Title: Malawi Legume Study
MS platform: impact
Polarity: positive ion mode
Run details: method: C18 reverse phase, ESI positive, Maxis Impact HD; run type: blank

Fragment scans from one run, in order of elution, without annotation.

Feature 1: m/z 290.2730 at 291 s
88.075 7; 104.073 7; 122.079 27; 155.971 6; 161.070 6; 178.073 7; 197.206 8; 201.153 6;
207.039 5; 218.070 8; 220.930 4; 221.190 5; 225.185 5; 228.234 8; 238.045 8; 242.247 100;
243.253 20; 247.099 7; 261.141 5; 262.950 8; 268.155 10; 284.017 9; 285.273 6; 288.252 5;
288.291 5

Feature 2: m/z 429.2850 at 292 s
83.021 3; 85.010 3; 101.075 5; 109.099 3; 114.087 4; 117.068 3; 120.946 3; 126.082 4;
133.976 3; 149.007 3; 177.020 4; 177.117 3; 203.032 3; 207.038 3; 212.066 4; 225.115 5;
233.971 3; 246.923 3; 262.832 4; 307.138 6; 310.348 3; 324.321 4; 329.136 4; 329.167 5;
334.998 5; 364.918 4; 367.006 3; 367.130 3; 371.151 5; 393.257 3; 396.022 4; 397.031 5;
399.081 4; 409.287 3; 427.180 6; 429.283 100

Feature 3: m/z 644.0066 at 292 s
169.193 9; 170.084 12; 171.015 8; 176.957 11; 182.999 7; 187.012 10; 211.203 10; 271.261 12;
288.845 9; 289.174 8; 293.173 9; 322.164 8; 323.178 7; 327.244 9; 334.793 7; 375.220 7;
451.991 10; 474.993 12; 485.223 10; 502.266 13; 507.333 8; 534.038 8; 546.080 10; 563.254 11;
575.508 9; 585.360 10; 591.015 9; 599.013 9; 600.036 10; 601.981 8; 606.971 10; 607.053 7;
629.485 15; 640.972 11; 641.037 16; 644.015 100

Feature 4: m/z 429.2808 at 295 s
84.961 8; 97.062 5; 98.976 5; 132.995 4; 149.013 10; 154.920 6; 175.092 11; 176.041 6;
212.898 8; 216.990 5; 224.940 6; 236.977 6; 274.988 4; 281.032 4; 296.180 5; 312.192 9;
325.125 5; 374.453 8; 382.161 5; 387.225 5; 388.234 9; 395.277 6; 400.207 5; 413.213 6;
415.960 5; 420.181 4; 427.021 7; 427.081 7; 427.118 7; 429.280 100

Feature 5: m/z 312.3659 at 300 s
95.088 7; 102.968 6; 108.990 6; 125.101 5; 149.057 36; 157.124 5; 165.122 5; 174.083 4;
187.115 5; 190.025 6; 203.062 7; 209.117 6; 210.114 4; 223.983 6; 231.059 9; 235.166 4;
245.066 6; 247.202 5; 277.161 6; 280.092 5; 280.150 6; 281.087 4; 295.225 8; 299.030 6;
312.363 100

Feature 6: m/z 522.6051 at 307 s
89.052 1; 133.084 1; 134.098 1; 135.082 1; 169.016 1; 185.094 1; 216.939 1; 253.074 1;
260.054 1; 269.702 1; 270.314 5; 285.253 1; 296.331 3; 298.340 3; 299.341 1; 302.993 1;
313.037 1; 330.109 1; 339.134 1; 341.299 1; 387.143 1; 397.213 1; 411.863 1; 415.180 1;
418.924 1; 423.061 1; 427.941 1; 437.167 1; 468.023 2; 475.933 1; 477.031 1; 487.217 1;
491.019 1; 493.381 1; 509.415 1; 522.598 100

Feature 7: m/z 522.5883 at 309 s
89.059 32; 97.096 28; 108.892 21; 157.119 22; 214.974 25; 245.045 22; 251.198 23; 269.301 19;
270.318 42; 271.324 22; 291.017 24; 291.087 21; 292.941 32; 298.344 100; 323.702 28; 335.160 21;
341.307 45; 403.082 22; 404.673 27; 405.211 25; 421.278 19; 426.311 22; 430.247 22; 457.134 20;
458.658 25; 463.766 22; 471.527 37; 482.160 26; 482.227 22; 493.026 19; 499.501 19; 502.056 21;
510.037 20; 520.054 23; 520.604 22; 521.079 26

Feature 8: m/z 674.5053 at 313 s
86.058 10; 113.137 10; 114.033 8; 117.090 56; 175.133 19; 195.030 8; 197.224 9; 219.024 13;
230.935 9; 233.176 28; 256.136 12; 261.150 12; 263.165 8; 287.015 8; 288.021 8; 307.949 8;
312.062 8; 318.217 10; 329.400 9; 341.001 15; 445.844 11; 461.248 9; 511.585 20; 538.518 9;
574.230 10; 593.328 9; 607.524 9; 634.059 9; 650.018 9; 657.457 18; 657.490 14; 658.484 14;
662.273 10; 672.381 12; 672.520 10; 674.514 100

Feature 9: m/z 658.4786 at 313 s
99.077 9; 101.097 7; 115.079 10; 117.091 100; 118.093 13; 136.008 6; 136.919 9; 169.104 7;
174.061 6; 175.133 82; 176.132 11; 180.155 6; 196.124 6; 233.174 39; 277.134 7; 283.193 10;
291.215 21; 292.217 12; 303.003 6; 309.225 9; 349.258 12; 354.194 7; 367.267 7; 387.144 5;
407.294 12; 430.926 6; 452.079 7; 457.151 9; 524.386 9; 525.018 6; 548.985 5; 568.158 8;
588.456 6; 613.159 6; 621.964 6; 655.372 7

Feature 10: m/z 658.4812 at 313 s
83.082 5; 117.091 100; 133.077 6; 141.163 8; 147.076 6; 156.985 6; 175.132 63; 209.115 14;
221.033 8; 223.051 6; 231.045 8; 233.174 45; 234.175 8; 243.046 8; 281.122 5; 287.105 7;
290.927 5; 291.209 17; 292.217 5; 298.160 6; 337.099 9; 342.022 6; 349.254 9; 367.244 7;
367.288 9; 403.009 7; 465.343 9; 483.361 7; 484.363 7; 493.263 6; 505.012 6; 544.493 6;
568.007 5; 599.455 7; 622.025 6; 658.484 15

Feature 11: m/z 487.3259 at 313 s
80.950 5; 84.985 4; 129.054 3; 131.036 4; 135.161 3; 171.064 3; 178.125 4; 187.019 4;
205.026 3; 206.875 3; 223.129 4; 237.181 4; 265.029 5; 267.038 3; 277.007 3; 285.062 3;
300.899 4; 306.167 5; 308.883 3; 335.183 4; 341.227 3; 363.232 6; 384.966 3; 391.342 4;
401.095 3; 406.166 6; 415.278 3; 419.193 3; 422.044 4; 422.519 3; 424.139 3; 437.183 5;
445.280 3; 455.950 4; 461.211 3; 487.323 100

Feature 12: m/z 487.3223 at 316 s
140.988 4; 157.132 5; 167.009 4; 177.109 4; 209.113 4; 210.120 4; 212.021 5; 228.985 4;
252.128 4; 277.010 4; 282.069 4; 285.038 4; 291.191 4; 294.042 4; 297.144 5; 297.985 4;
309.035 5; 313.284 4; 335.122 5; 338.933 6; 343.652 5; 366.279 4; 396.016 5; 406.184 7;
419.170 6; 435.008 4; 437.191 11; 440.175 4; 442.204 5; 445.264 4; 453.025 6; 467.193 4;
468.186 6; 484.122 5; 484.292 4; 487.326 100
